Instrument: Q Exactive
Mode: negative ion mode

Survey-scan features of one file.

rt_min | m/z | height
11.86 | 138.020 | 1.0e5
11.86 | 417.054 | 9.0e4
11.86 | 81.046 | 8.1e4
11.86 | 348.058 | 6.2e4
11.86 | 353.054 | 5.6e4
11.86 | 345.059 | 5.3e4
11.86 | 482.048 | 4.9e4
11.86 | 403.032 | 4.7e4
11.86 | 123.057 | 4.5e4
11.86 | 336.058 | 4.3e4
11.86 | 422.797 | 4.2e4
11.86 | 288.976 | 4.0e4
11.86 | 193.036 | 3.9e4
11.88 | 439.036 | 1.3e5
11.89 | 87.009 | 4.5e5
11.89 | 100.988 | 1.7e5
11.89 | 422.039 | 8.9e4
11.89 | 144.031 | 7.0e4
11.89 | 406.045 | 4.3e4
11.89 | 94.030 | 3.9e4
11.91 | 427.056 | 1.3e5
11.91 | 279.036 | 8.9e4
11.91 | 841.158 | 1.7e5
11.91 | 337.042 | 1.4e5
11.91 | 126.020 | 1.3e5
11.91 | 440.999 | 9.4e4
11.91 | 115.077 | 8.0e4
11.91 | 819.172 | 7.0e4
11.91 | 268.040 | 5.8e4
11.91 | 179.020 | 4.7e4
11.91 | 175.017 | 4.5e4
11.91 | 148.034 | 4.3e4
11.91 | 165.034 | 4.0e4
11.93 | 616.154 | 7.0e4
11.93 | 416.945 | 5.5e4
11.93 | 333.030 | 3.7e4
11.94 | 188.021 | 1.2e5
11.94 | 134.048 | 9.7e4
11.94 | 158.010 | 8.0e4
11.94 | 166.976 | 7.9e4
